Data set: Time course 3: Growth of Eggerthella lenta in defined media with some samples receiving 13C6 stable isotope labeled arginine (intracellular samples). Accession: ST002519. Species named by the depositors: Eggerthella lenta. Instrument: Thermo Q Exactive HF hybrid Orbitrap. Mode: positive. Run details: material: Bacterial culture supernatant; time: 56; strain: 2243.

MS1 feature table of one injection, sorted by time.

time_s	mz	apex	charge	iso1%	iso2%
395	60.0576	5.1e4	-	-	-
395	196.1871	5.0e4	-	-	-
396	157.1087	5.9e5	-	-	-
396	70.0653	2.8e5	-	-	-
396	190.1187	8.8e4	-	-	-
396	262.1114	7.7e4	-	-	-
396	197.1679	6.9e4	-	-	-
396	166.1076	4.2e4	-	-	-
396	78.0423	5.3e4	-	-	-
396	169.1703	4.5e4	-	-	-
396	214.0509	4.0e4	-	-	-
397	214.0673	2.1e5	-	-	-
398	231.1031	7.1e4	-	-	-
398	158.0196	4.1e4	-	-	-
398	553.0600	4.0e4	-	-	-
398	360.2020	1.8e5	-	-	-
398	713.0685	1.4e5	1	16	91
398	711.0713	1.3e5	-	-	-
398	226.2042	7.9e4	-	-	-
398	717.0624	6.6e4	-	-	-
398	709.0754	5.3e4	-	-	-
398	218.1537	4.2e4	-	-	-
398	338.0509	3.9e4	-	-	-
398	215.0776	3.9e4	-	-	-
399	84.9113	1.9e5	-	-	-
399	214.1157	1.3e5	-	-	-
399	214.0605	9.4e4	-	-	-
399	244.1000	6.9e4	-	-	-
399	118.0692	4.9e4	-	-	-
401	86.9088	1.4e5	-	-	-
401	214.1227	8.0e4	-	-	-
401	196.9102	5.3e4	-	-	-
401	206.0851	4.3e5	1	10	-
401	84.9114	3.4e5	-	-	-
401	92.0370	2.5e5	-	-	-
401	210.1125	5.6e4	-	-	-
402	232.1142	4.5e4	-	-	-
403	73.0762	2.0e5	-	-	-
403	188.0739	1.0e5	-	-	-
403	122.0272	5.0e4	-	-	-
403	198.1770	2.1e5	-	-	-
403	316.1758	1.5e5	-	-	-
403	231.1109	1.3e5	-	-	-
403	145.1085	9.5e4	-	-	-
403	184.9334	7.6e4	-	-	-
403	229.9067	6.2e4	-	-	-
403	78.0422	4.9e4	-	-	-
403	186.9301	4.3e4	-	-	-
404	214.1501	2.0e5	-	-	-
404	158.0242	1.0e5	-	-	-
404	64.0159	4.7e4	-	-	-
405	115.0868	4.5e5	-	-	-
405	70.0653	3.4e5	1	7	-
405	128.1184	3.0e5	-	-	-
405	214.0705	3.0e5	-	-	-
405	120.0657	2.0e5	1	7	-
405	145.1702	1.6e5	-	-	-
405	150.0585	1.5e5	-	-	-
405	215.0807	7.0e4	-	-	-
405	174.9534	6.4e4	-	-	-
405	196.1838	6.2e4	-	-	-
405	159.0267	4.6e4	-	-	-
405	200.0744	4.4e4	-	-	-
405	90.0551	4.2e5	-	-	-
405	172.9567	2.0e5	-	-	-
405	73.0762	1.8e5	-	-	-
405	95.0493	1.8e5	-	-	-
405	85.0762	1.5e5	-	-	-
405	170.1290	1.0e5	-	-	-
405	214.0560	1.0e5	-	-	-
405	214.1191	8.9e4	-	-	-
405	197.1680	7.4e4	-	-	-
405	258.1446	6.7e4	-	-	-
405	196.1528	6.5e4	-	-	-
405	214.0484	5.8e4	-	-	-
405	195.1230	5.0e4	-	-	-
405	121.9664	4.6e4	-	-	-
405	158.0196	4.2e4	-	-	-
405	142.0978	4.0e4	-	-	-
406	260.1513	4.8e4	-	-	-
407	214.0331	2.7e5	1	13	-
407	214.1432	1.6e5	-	-	-
407	196.1811	1.5e5	-	-	-
407	112.8959	3.6e5	-	-	-
407	265.1120	3.3e5	-	-	-
407	159.0920	1.2e5	-	-	-
407	146.0602	1.1e5	-	-	-
407	114.8929	9.9e4	-	-	-
407	117.1388	8.1e4	-	-	-
407	132.0810	6.5e4	-	-	-
407	214.1276	6.2e4	-	-	-
407	122.0714	4.2e4	-	-	-
408	281.0093	4.1e5	1	14	-
408	70.0653	2.8e5	-	-	-
408	126.1028	6.1e4	-	-	-
408	180.1500	4.7e4	-	-	-
409	131.0494	4.3e5	1	12	-
409	149.0599	3.5e5	-	-	-
409	167.0834	2.2e5	-	-	-
409	91.0543	1.7e5	-	-	-
409	144.0810	7.0e4	-	-	-
409	93.0700	6.7e4	-	-	-
409	214.9769	6.1e4	-	-	-
409	213.9759	3.9e4	-	-	-
409	325.9599	4.6e5	-	-	-
409	409.9211	3.3e5	-	-	-
409	107.0493	2.9e5	-	-	-
409	203.2236	1.8e5	-	-	-
409	493.8828	1.3e5	-	-	-
409	411.9194	1.0e5	-	-	-
409	327.9580	9.9e4	-	-	-
409	130.0653	8.4e4	-	-	-
409	577.8444	7.9e4	-	-	-
409	214.1329	5.5e4	-	-	-
409	379.1689	5.1e4	-	-	-
409	78.0423	4.7e4	-	-	-
409	60.4987	4.4e4	-	-	-
410	380.2186	1.4e5	-	-	-
410	122.9186	6.8e4	-	-	-
410	418.1745	4.4e4	-	-	-
410	247.0581	1.2e5	-	-	-
411	458.7707	2.8e5	-	-	-
411	374.8091	2.2e5	-	-	-
411	79.9898	1.5e5	-	-	-
412	234.1259	6.1e5	1	17	9
412	236.1411	1.8e5	-	-	-
412	201.0888	1.1e5	-	-	-
412	376.8073	9.4e4	-	-	-
412	126.9210	8.7e4	-	-	-
412	63.0104	7.6e4	-	-	-
412	294.8437	5.4e4	-	-	-
412	794.6160	5.4e4	-	-	-
412	63.0115	5.2e4	-	-	-
412	542.7323	2.2e5	-	-	-
412	460.7690	1.5e5	-	-	-
412	626.6935	9.9e4	-	-	-
412	710.6547	8.0e4	-	-	-
412	156.0424	6.7e4	-	-	-
412	197.0690	5.5e4	-	-	-
412	880.5762	4.9e4	-	-	-
412	878.5764	4.4e4	-	-	-
413	120.1036	2.4e5	-	-	-
413	544.7305	1.2e5	-	-	-
413	628.6921	7.0e4	-	-	-
413	796.6150	5.3e4	-	-	-
413	421.2371	3.9e4	-	-	-
414	197.1686	5.7e4	-	-	-
414	712.6528	4.7e4	-	-	-
416	196.1781	1.3e5	-	-	-
416	214.2047	4.0e4	-	-	-
416	291.9755	1.9e5	-	-	-
416	132.5292	1.6e5	-	-	-
416	214.1123	1.5e5	-	-	-
416	131.6770	1.3e5	-	-	-
416	459.8986	7.7e4	-	-	-
416	543.8591	6.4e4	-	-	-
416	627.8219	5.8e4	-	-	-
417	345.1848	3.9e5	1	21	-
417	112.8959	3.9e5	-	-	-
417	214.1092	2.6e5	-	-	-
417	196.1795	1.2e5	-	-	-
417	282.8162	9.4e4	-	-	-
417	375.9370	9.3e4	-	-	-
417	232.0271	9.2e4	-	-	-
417	439.0336	7.0e4	-	-	-
417	173.1286	6.6e4	-	-	-
417	198.1960	4.2e4	-	-	-
417	364.7803	4.1e4	-	-	-
417	88.0758	4.3e5	-	-	-
417	198.1770	1.7e5	-	-	-
417	280.8189	1.4e5	-	-	-
417	114.8930	1.1e5	-	-	-
417	132.5321	7.5e4	-	-	-
417	69.0701	7.0e4	-	-	-
417	75.0318	4.9e4	-	-	-
417	159.0267	4.4e4	-	-	-
418	176.0918	6.7e4	-	-	-
419	214.9773	5.1e4	-	-	-
420	216.0809	7.8e4	-	-	-
420	213.2078	5.6e4	-	-	-
420	184.1337	4.3e4	-	-	-
420	274.8740	3.9e4	-	-	-
421	77.0390	5.1e5	1	10	-
421	352.8168	6.3e4	-	-	-
421	353.9445	5.2e4	-	-	-
421	266.1520	4.8e4	-	-	-
421	231.1287	4.3e4	-	-	-
422	72.0810	6.8e5	-	-	-
422	196.1804	1.4e5	-	-	-
422	196.1562	5.7e4	-	-	-
422	227.2123	5.4e4	-	-	-
422	174.8960	4.4e4	-	-	-
422	198.1770	1.8e5	-	-	-
422	196.1836	5.4e4	-	-	-
422	212.8528	4.5e4	-	-	-
422	75.0936	4.2e4	-	-	-
422	142.0979	4.1e4	-	-	-
422	196.1531	4.0e4	-	-	-
423	268.8550	9.7e4	-	-	-
423	139.9150	7.9e4	-	-	-
423	60.0559	7.4e4	-	-	-
423	200.1645	6.1e4	-	-	-
423	197.1683	5.6e4	-	-	-
423	200.1918	4.6e4	-	-	-
423	155.1181	4.6e4	-	-	-
425	125.1075	6.8e4	-	-	-
426	214.0673	1.5e5	-	-	-
426	124.0871	1.4e5	-	-	-
426	69.0700	8.3e4	-	-	-
426	140.9960	5.0e4	-	-	-
426	210.1973	4.9e4	-	-	-
426	158.0241	8.9e4	-	-	-
427	214.1500	2.0e5	-	-	-
427	207.1418	8.2e4	-	-	-
427	192.0404	5.6e4	-	-	-
427	78.0423	5.0e4	-	-	-
427	197.1681	4.6e4	-	-	-
427	171.1129	4.2e4	-	-	-
427	221.9988	4.2e4	-	-	-
428	69.0701	6.5e5	1	6	-
428	232.0272	3.5e5	-	-	-
428	214.0314	2.8e5	-	-	-
428	269.9832	2.2e5	-	-	-
428	104.0707	1.6e5	-	-	-
428	345.1848	1.2e5	-	-	-
428	228.1969	8.6e4	-	-	-
428	448.2111	7.1e4	-	-	-
428	273.0537	7.1e4	-	-	-
428	181.1391	4.7e4	-	-	-
428	234.0271	4.7e4	-	-	-
428	363.1212	4.5e4	-	-	-
428	447.2032	4.3e4	-	-	-
428	263.0248	4.3e4	-	-	-
428	317.1165	4.0e4	-	-	-
428	184.1813	3.9e4	-	-	-
428	130.0866	4.2e5	-	-	-
428	113.1075	1.7e5	-	-	-
428	84.0809	1.4e5	-	-	-
428	214.0570	6.4e4	-	-	-
428	362.1140	5.8e4	-	-	-
428	277.0250	4.0e4	-	-	-
429	97.0762	4.2e5	-	-	-
429	215.0114	2.4e5	-	-	-
429	196.1616	1.3e5	-	-	-
429	221.0928	1.1e5	-	-	-
429	116.0838	1.0e5	-	-	-
429	254.0084	9.3e4	-	-	-
429	302.1012	4.0e4	-	-	-
429	77.0390	5.2e5	-	-	-
429	137.0688	3.7e5	-	-	-
429	102.1279	2.2e5	-	-	-
429	124.0871	1.3e5	-	-	-
429	214.9721	1.3e5	-	-	-
429	214.0287	1.3e5	-	-	-
429	213.2131	1.2e5	-	-	-
429	182.1655	4.5e4	-	-	-
429	213.9744	4.4e4	-	-	-
429	200.0744	4.2e4	-	-	-
430	106.0864	3.2e5	-	-	-
430	60.0447	1.9e5	-	-	-
430	100.1122	1.9e5	-	-	-
430	92.0370	1.6e5	-	-	-
430	98.0714	8.2e4	-	-	-
430	139.0503	5.1e4	-	-	-
431	215.1046	7.5e4	-	-	-
431	214.0491	5.6e4	-	-	-
431	62.0603	3.0e5	-	-	-
432	131.1181	2.6e5	-	-	-
432	172.0971	7.8e4	-	-	-
432	187.1078	5.5e4	-	-	-
432	170.1599	4.3e4	-	-	-
433	213.2075	6.6e4	-	-	-
433	214.9774	6.5e4	-	-	-
433	140.9620	3.9e4	-	-	-
433	209.0924	3.8e4	-	-	-
433	95.0493	1.9e5	-	-	-
433	214.1226	5.6e4	-	-	-
433	223.9883	4.0e4	-	-	-
434	214.0706	3.0e5	-	-	-
434	196.1797	1.0e5	-	-	-
434	97.9689	9.8e4	-	-	-
434	158.0240	9.7e4	-	-	-
434	172.9567	8.8e4	-	-	-
434	113.9639	7.8e4	-	-	-
434	215.1042	7.4e4	-	-	-
434	196.1524	5.2e4	-	-	-
434	118.0690	4.2e4	-	-	-
434	139.9881	4.1e4	-	-	-
435	117.1024	1.0e5	-	-	-
435	138.1027	6.1e4	-	-	-
435	119.0856	5.0e4	-	-	-
435	131.9300	4.7e4	-	-	-
435	74.0989	7.9e4	-	-	-
436	138.9956	4.0e4	-	-	-
436	148.1123	3.9e4	-	-	-
437	141.9588	4.8e5	1	3	-
437	120.1036	3.7e5	-	-	-
437	159.9695	1.3e5	-	-	-
437	184.9855	1.0e5	-	-	-
437	216.0809	8.1e4	-	-	-
437	88.1122	6.9e4	-	-	-
437	231.1031	5.8e4	-	-	-
437	227.1388	4.2e4	-	-	-
437	144.9824	6.8e5	1	4	46
437	75.0999	3.2e5	-	-	-
437	70.0653	2.8e5	-	-	-
437	187.0581	1.5e5	-	-	-
437	73.0762	1.3e5	-	-	-
437	83.0605	9.5e4	-	-	-
437	103.9557	6.7e4	-	-	-
437	287.8891	4.5e4	-	-	-
437	186.9813	4.4e4	-	-	-
437	89.0710	4.2e4	-	-	-
438	198.1769	1.4e5	-	-	-
439	153.1025	2.5e5	-	-	-
439	92.0370	1.2e5	-	-	-
440	104.0529	4.2e5	1	8	11
440	90.0551	2.0e5	-	-	-
440	90.0915	4.3e4	-	-	-
440	106.0864	2.7e5	1	5	-
440	122.0813	1.6e5	-	-	-
440	245.0048	1.2e5	-	-	-
440	196.1806	9.9e4	-	-	-
440	231.1302	5.2e4	-	-	-
440	209.9969	4.9e4	-	-	-
440	89.1074	4.8e4	-	-	-
440	198.1961	4.3e4	-	-	-
441	102.0551	1.6e5	-	-	-
441	353.0292	1.3e5	-	-	-
441	271.9657	1.3e5	-	-	-
441	194.0225	1.3e5	-	-	-
441	249.9832	1.2e5	-	-	-
441	375.0109	8.5e4	-	-	-
441	248.9753	8.1e4	-	-	-
441	61.0109	5.7e4	-	-	-
441	352.0211	5.7e4	-	-	-
441	87.0264	5.1e4	-	-	-
441	239.9543	4.3e4	-	-	-
441	251.9840	4.1e4	-	-	-
442	88.0758	1.7e5	-	-	-
442	138.0553	1.2e5	-	-	-
442	84.0809	1.2e5	-	-	-
442	99.0918	4.3e4	-	-	-
442	299.2336	4.2e4	-	-	-
443	105.0700	1.2e5	-	-	-
443	86.0602	1.4e5	-	-	-
443	158.0949	8.5e4	-	-	-
445	77.0389	5.0e5	1	6	-
445	86.0602	2.8e5	-	-	-
445	214.1479	2.3e5	-	-	-
445	103.0867	1.2e5	-	-	-
445	214.1191	8.0e4	-	-	-
445	198.1815	7.5e4	-	-	-
446	106.0864	2.4e5	-	-	-
446	90.0551	1.8e5	-	-	-
446	88.0758	1.7e5	-	-	-
446	102.1279	1.4e5	-	-	-
446	214.9716	1.1e5	-	-	-
446	214.0603	7.1e4	-	-	-
446	119.0857	5.2e4	-	-	-
446	121.9663	4.6e4	-	-	-
446	139.0504	4.6e4	-	-	-
446	143.9592	4.0e4	-	-	-
447	198.1770	1.4e5	-	-	-
447	64.0160	8.0e4	-	-	-
447	215.0808	6.0e4	-	-	-
447	231.1031	5.1e4	-	-	-
447	60.0446	1.2e5	-	-	-
447	214.0562	5.7e4	-	-	-
448	196.1658	2.0e5	-	-	-
448	214.0302	1.8e5	-	-	-
448	214.0640	7.8e4	-	-	-
449	120.1036	3.6e5	-	-	-
449	122.0636	1.4e5	-	-	-
449	105.0370	1.1e5	-	-	-
449	231.1110	9.9e4	-	-	-
449	214.0510	5.2e4	-	-	-
450	194.1180	3.1e5	1	14	-
452	72.0810	3.8e5	-	-	-
453	198.1768	1.1e5	-	-	-
453	86.0602	1.1e5	-	-	-
454	117.1388	7.2e4	-	-	-
454	214.1226	5.1e4	-	-	-
455	142.9483	6.6e4	-	-	-
455	304.8936	5.7e4	-	-	-
455	126.0552	5.3e4	-	-	-
455	80.9479	4.7e4	-	-	-
455	164.9302	4.5e4	-	-	-
455	214.0567	4.2e4	-	-	-
455	107.9669	3.9e4	-	-	-
455	90.9768	2.6e5	-	-	-
457	117.0679	2.8e5	-	-	-
457	154.0953	1.9e5	-	-	-
457	98.0602	1.4e5	-	-	-
457	294.0330	6.3e4	-	-	-
458	226.0455	2.9e5	-	-	-
458	136.0759	2.0e5	-	-	-
458	231.0912	2.0e5	-	-	-
458	362.0204	1.4e5	-	-	-
458	165.0550	9.8e4	-	-	-
